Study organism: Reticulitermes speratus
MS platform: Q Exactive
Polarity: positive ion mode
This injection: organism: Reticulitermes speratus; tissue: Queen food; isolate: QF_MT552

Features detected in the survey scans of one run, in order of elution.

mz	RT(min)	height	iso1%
329.1961	5.29	1.3e5	-
304.1997	5.29	9.4e4	-
316.2844	5.29	4.4e4	-
231.9710	5.32	9.7e4	-
354.9322	5.32	5.5e4	-
504.2807	5.36	4.5e4	-
464.2858	5.36	4.4e4	-
362.2901	5.39	1.0e5	-
327.2527	5.39	9.8e4	-
305.3020	5.43	2.4e5	-
318.9435	5.43	2.0e5	-
318.9078	5.43	5.3e4	-
325.9201	5.43	4.5e4	-
332.1196	5.46	1.9e5	-
297.0826	5.46	1.4e5	-
223.0637	5.46	1.2e5	-
221.1172	5.49	1.3e5	-
281.1748	5.53	5.4e4	-
834.2395	5.53	4.9e4	-
304.1884	5.59	1.5e5	18
304.3131	5.59	9.9e4	-
448.2543	5.59	9.0e4	-
578.3172	5.59	4.3e4	-
287.8885	5.63	2.5e5	-
347.9462	5.63	1.4e5	-
326.9201	5.63	1.1e5	-
318.8868	5.63	1.0e5	-
375.8628	5.63	1.0e5	-
458.8733	5.63	7.9e4	-
305.8988	5.63	7.1e4	-
299.9128	5.63	7.0e4	-
243.0429	5.63	6.8e4	-
333.9611	5.63	6.0e4	-
417.8469	5.63	5.5e4	-
406.8169	5.63	5.2e4	-
315.9961	5.63	5.2e4	-
338.9066	5.63	4.8e4	-
304.2818	5.66	5.1e4	-
345.2638	5.66	4.6e4	-
402.8210	5.70	5.3e4	-
296.9652	5.70	5.0e4	-
364.3058	5.73	5.5e4	-
299.2224	5.73	5.4e4	-
286.9938	5.73	4.6e4	-
331.9737	5.77	1.2e5	-
316.2115	5.77	1.1e5	-
304.3030	5.80	1.2e5	-
329.2688	5.83	1.6e5	-
293.9617	5.83	8.6e4	-
259.0250	5.83	4.3e4	-
311.2574	5.86	4.4e4	-
327.2525	5.90	8.4e4	-
533.3406	5.92	5.7e4	-
265.2161	5.95	1.0e5	-
315.9961	5.95	4.6e4	-
347.2795	5.99	8.5e4	-
457.2415	5.99	8.3e4	-
317.9853	5.99	7.0e4	-
624.2365	5.99	5.4e4	-
357.2359	5.99	5.0e4	-
540.1613	5.99	4.8e4	-
287.8885	6.03	2.2e5	-
444.1615	6.03	1.9e5	-
403.1350	6.03	1.9e5	-
481.2157	6.03	1.6e5	24
304.3066	6.03	1.5e5	15
326.9201	6.03	1.2e5	-
361.9936	6.03	1.1e5	-
462.1842	6.03	1.0e5	-
463.1913	6.03	8.7e4	-
355.8764	6.03	6.8e4	-
342.9673	6.03	6.3e4	-
305.2324	6.03	5.9e4	-
327.9192	6.03	5.9e4	-
305.8991	6.03	5.6e4	-
500.2472	6.03	5.4e4	-
406.8172	6.03	5.0e4	-
304.9274	6.03	5.0e4	-
402.8210	6.03	4.1e4	-
304.1971	6.06	1.0e5	-
376.1964	6.06	6.9e4	-
366.2123	6.06	5.3e4	-
293.1750	6.09	8.7e4	-
494.2964	6.09	7.2e4	-
255.9441	6.09	4.9e4	-
313.0279	6.09	4.7e4	-
573.9002	6.13	5.1e4	-
346.2224	6.16	1.6e5	-
316.2845	6.16	1.5e5	-
267.1957	6.16	5.9e4	-
580.3328	6.16	4.7e4	-
295.2271	6.16	4.4e4	-
304.1924	6.22	1.6e5	17
304.3126	6.22	1.2e5	-
388.8436	6.25	9.3e4	-
304.2927	6.25	6.6e4	-
504.3177	6.29	4.2e4	-
312.9428	6.32	2.3e5	-
404.8162	6.32	2.1e5	-
318.9435	6.32	1.7e5	-
271.9165	6.32	1.7e5	-
287.8885	6.32	1.7e5	-
336.9094	6.32	1.2e5	-
346.9383	6.32	1.2e5	-
331.9737	6.32	1.2e5	-
375.8629	6.32	7.3e4	-
261.9588	6.32	7.3e4	-
318.8867	6.32	6.9e4	-
243.0429	6.32	6.8e4	-
344.2434	6.32	6.4e4	-
315.9962	6.32	5.9e4	-
305.8989	6.32	5.2e4	-
287.2377	6.36	7.0e4	-
362.2900	6.39	9.7e4	-
423.7768	6.42	6.0e4	-
474.2702	6.42	4.6e4	-
317.2106	6.46	6.2e4	-
338.2177	6.46	4.2e4	-
329.2689	6.52	1.1e5	-
350.3054	6.52	4.8e4	-
288.2530	6.56	1.9e5	-
275.9734	6.56	4.2e4	-
404.2643	6.59	1.3e5	-
353.2685	6.59	6.4e4	-
326.2324	6.63	7.7e4	-
524.3068	6.63	4.7e4	-
378.9778	6.66	4.5e4	-
346.2587	6.72	8.2e4	-
304.1850	6.72	6.2e4	-
362.2900	6.75	8.6e4	-
287.2048	6.75	8.0e4	-
555.8544	6.78	7.2e4	-
348.1656	6.78	6.1e4	-
336.2382	6.81	4.8e4	-
404.8164	6.85	2.6e5	-
317.9851	6.85	7.7e4	-
338.9067	6.85	5.6e4	-
369.2628	6.85	5.2e4	-
460.2909	6.85	4.2e4	-
304.2868	6.85	4.1e4	-
347.9462	6.89	1.1e5	-
331.9736	6.89	1.0e5	-
358.9954	6.89	9.9e4	-
287.2379	6.89	7.7e4	-
532.3123	6.89	4.3e4	-
329.2689	6.92	7.7e4	-
303.8852	6.95	1.6e5	-
359.9469	6.95	1.5e5	-
468.8449	6.95	1.4e5	-
490.8171	6.95	1.2e5	-
350.9466	6.95	9.2e4	-
336.9309	6.95	9.2e4	-
377.0186	6.95	8.5e4	-
315.9407	6.95	5.2e4	-
533.8432	6.95	4.8e4	-
315.1949	6.98	9.3e4	-
304.2921	6.98	6.7e4	-
269.2473	7.01	7.4e4	-
329.0404	7.05	4.6e4	-
343.2115	7.08	1.5e5	-
328.9150	7.08	1.4e5	-
301.2165	7.08	6.3e4	-
368.3158	7.11	4.9e4	-
316.0019	7.15	4.4e4	-
480.2805	7.15	4.1e4	-
286.2376	7.18	1.4e5	-
269.2111	7.18	5.3e4	-
327.2527	7.20	1.2e5	-
362.2901	7.20	1.2e5	-
527.8590	7.23	1.3e5	-
388.3420	7.23	6.1e4	-
446.2909	7.23	5.1e4	-
314.9437	7.23	4.6e4	-
402.2124	7.23	4.4e4	-
510.3791	7.26	1.0e5	-
316.9866	7.26	4.8e4	-
232.0060	7.26	4.2e4	-
392.8147	7.30	4.6e4	-
304.3044	7.33	1.7e5	-
276.2168	7.33	1.3e5	-
304.1842	7.33	1.0e5	-
287.2049	7.33	8.7e4	-
304.2768	7.33	7.8e4	-
534.3273	7.33	5.2e4	-
283.1901	7.40	7.5e4	-
329.2687	7.43	5.3e4	-
269.0629	7.46	4.8e4	-
312.9429	7.53	2.2e5	-
318.9436	7.53	1.8e5	-
331.9739	7.53	1.4e5	-
361.9938	7.53	9.6e4	-
317.9850	7.53	6.9e4	-
300.9208	7.53	4.4e4	-
271.9165	7.56	1.3e5	-
304.2817	7.56	4.8e4	-
436.1799	7.59	1.1e5	-
353.2683	7.59	5.8e4	-
460.2538	7.59	4.5e4	-
441.2099	7.63	6.6e4	-
350.3055	7.63	4.8e4	-
465.1847	7.66	1.1e5	-
447.1611	7.66	1.0e5	-
394.2435	7.66	6.5e4	-
484.2155	7.66	6.5e4	-
431.1890	7.66	5.3e4	-
302.9723	7.69	1.1e5	-
369.2635	7.69	5.2e4	-
480.2807	7.69	4.2e4	-
354.9322	7.69	4.2e4	-
280.2636	7.72	1.4e5	-
271.2266	7.72	5.8e4	-
387.0873	7.76	1.7e5	-
297.2619	7.76	1.0e5	-
362.2901	7.79	2.3e5	22
327.2526	7.79	1.3e5	-
273.1850	7.79	4.9e4	-
834.2400	7.83	4.5e4	-
304.3028	7.89	1.1e5	-
564.3387	7.89	4.4e4	-
257.1746	7.92	4.4e4	-
390.2385	7.95	1.1e5	-
287.2381	7.98	6.5e4	-
329.2690	8.02	8.1e4	-
404.8163	8.06	2.4e5	-
287.8886	8.06	1.6e5	-
388.8439	8.06	1.1e5	-
347.9463	8.06	9.6e4	-
326.9199	8.06	8.6e4	-
468.8452	8.06	7.6e4	-
342.9674	8.06	7.3e4	-
315.9961	8.06	6.2e4	-
318.8866	8.06	4.9e4	-
304.9274	8.06	4.6e4	-
318.9435	8.09	1.7e5	-
331.9737	8.09	1.6e5	-
271.9165	8.09	1.3e5	-
300.2904	8.09	1.3e5	-
330.9154	8.09	7.7e4	48
327.9191	8.09	5.5e4	-
476.2495	8.09	4.6e4	-
533.8425	8.09	4.3e4	-
548.3071	8.09	4.2e4	-
366.2851	8.13	6.0e4	-
380.9486	8.20	4.6e4	-
462.2337	8.20	4.5e4	-
371.3268	8.26	1.1e5	-
624.2365	8.26	5.3e4	-
287.2049	8.29	7.6e4	-
304.3084	8.32	1.2e5	-
304.2924	8.35	5.5e4	-
477.2235	8.35	4.8e4	-
562.3228	8.42	4.4e4	-
504.2809	8.42	4.2e4	-
355.2149	8.45	1.2e5	-
275.2578	8.45	1.1e5	-
377.1973	8.45	5.7e4	-
446.2913	8.45	5.3e4	-
292.2844	8.48	1.4e5	-
387.0872	8.55	1.3e5	-
304.3038	8.55	1.0e5	-
550.3226	8.55	5.1e4	-
269.2111	8.62	6.7e4	-
362.2900	8.65	1.0e5	-
327.2527	8.65	5.1e4	-
308.2787	8.72	5.5e4	-
390.2488	8.72	4.5e4	-
353.2684	8.72	4.4e4	-
395.2771	8.72	4.3e4	-
621.3043	8.78	8.4e4	53
388.3056	8.78	5.4e4	-
372.3103	8.78	4.9e4	-
304.2871	8.78	4.6e4	-
446.2750	8.78	4.5e4	-
374.2536	8.78	4.3e4	-
295.2270	8.78	4.3e4	-
638.3305	8.82	2.3e5	28
390.3215	8.85	1.4e5	29
287.2049	8.85	7.4e4	-
262.0691	8.85	5.4e4	-
484.2752	8.85	4.3e4	-
364.9864	8.85	4.2e4	-
287.2365	8.89	7.3e4	-
488.3587	8.89	6.1e4	-
304.2819	8.89	5.2e4	-
336.3107	8.92	1.0e5	-
319.2840	8.92	9.4e4	-
406.2446	8.92	8.3e4	-
287.2381	8.92	6.3e4	-
421.2234	8.92	5.4e4	-
566.3177	8.92	4.7e4	-
238.0499	8.92	4.4e4	-
416.1731	8.96	2.5e5	-
375.1463	8.96	2.4e5	-
404.8163	8.96	2.1e5	-
359.1742	8.96	1.9e5	-
374.1388	8.96	1.8e5	-
405.2427	8.96	1.7e5	-
534.1213	8.96	1.4e5	-
345.1850	8.96	1.2e5	-
434.1962	8.96	1.2e5	-
400.2009	8.96	1.1e5	-
415.1651	8.96	7.4e4	-
261.9589	8.96	5.9e4	-
444.3318	8.96	5.8e4	-
356.2884	8.96	4.7e4	-
438.2337	8.96	4.4e4	-
307.2840	8.99	9.2e4	-
343.1962	8.99	8.3e4	-
400.3061	8.99	6.3e4	-
499.1176	8.99	5.5e4	-
257.2110	8.99	5.3e4	-
442.1264	8.99	4.3e4	-
259.0249	9.02	4.5e4	-
356.2789	9.06	5.6e4	-
239.1278	9.06	4.8e4	-
297.0826	9.09	1.9e5	-
371.1009	9.09	1.1e5	-
223.0637	9.12	1.2e5	-
291.2320	9.16	9.9e4	-
374.2537	9.16	6.0e4	-
432.2227	9.16	5.5e4	-
308.2579	9.16	4.6e4	-
273.2210	9.16	4.2e4	-
513.8428	9.19	2.2e5	-
545.8691	9.19	2.1e5	-
554.8695	9.19	1.8e5	-
630.7702	9.19	1.2e5	-
571.9052	9.19	1.1e5	-
494.8121	9.19	8.4e4	-
531.8538	9.19	8.4e4	-
380.0164	9.19	6.5e4	-
359.9934	9.19	5.3e4	-
526.8382	9.19	4.9e4	-
490.3178	9.23	6.3e4	-
343.1645	9.23	4.4e4	-
276.1808	9.26	4.6e4	-
313.0278	9.29	4.5e4	-
339.2079	9.33	1.0e5	-
424.3631	9.33	9.7e4	-
490.3013	9.33	6.1e4	-
473.1319	9.33	4.2e4	-
287.2379	9.36	6.5e4	-
316.0020	9.36	4.2e4	-
548.3463	9.43	1.7e5	-
375.8628	9.43	6.4e4	-
349.9470	9.43	4.3e4	-
468.2804	9.43	4.2e4	-
296.2586	9.47	6.5e4	-
318.3000	9.47	4.8e4	-
638.3306	9.51	2.3e5	-
411.2513	9.51	1.6e5	36
592.3722	9.51	1.1e5	31
336.9094	9.51	1.0e5	-
621.3036	9.51	9.9e4	-
426.2064	9.51	7.2e4	-
404.3369	9.51	6.8e4	-
326.9201	9.51	6.4e4	58
318.8868	9.51	6.2e4	-
281.2474	9.51	6.2e4	-
299.2581	9.51	6.0e4	-
339.9038	9.51	5.0e4	-
457.2465	9.51	4.7e4	-
458.8731	9.51	4.6e4	-
355.8764	9.51	4.4e4	-
475.2356	9.54	9.3e4	-
329.2110	9.54	9.1e4	-
247.2418	9.54	7.1e4	-
636.3985	9.54	6.4e4	-
364.2330	9.54	6.4e4	-
413.2666	9.57	2.2e5	-
304.3020	9.57	1.6e5	-
304.1986	9.57	1.4e5	-
428.2223	9.57	1.4e5	-
304.2936	9.57	7.7e4	-
459.2626	9.57	7.6e4	-
359.9935	9.57	4.4e4	-
295.2270	9.57	4.2e4	-
378.9778	9.61	1.3e5	-
348.9872	9.61	4.5e4	-
388.2329	9.61	4.5e4	-
346.2222	9.61	4.3e4	-
287.2372	9.64	5.8e4	-
327.2528	9.71	2.8e5	-
630.7707	9.75	2.1e5	-
347.9460	9.75	1.2e5	-
468.8449	9.75	9.3e4	-
449.8142	9.75	7.6e4	-
315.9962	9.75	5.9e4	-
327.9192	9.75	5.5e4	-
304.2869	9.75	4.2e4	-
404.8162	9.79	2.2e5	-
312.9428	9.79	2.1e5	-
289.9899	9.79	1.9e5	-
287.8884	9.79	1.5e5	-
318.9435	9.79	1.3e5	-
304.1869	9.79	1.3e5	-
358.9955	9.79	1.1e5	-
346.9384	9.79	1.1e5	-
298.2739	9.86	9.4e4	-
287.2048	9.86	7.1e4	-
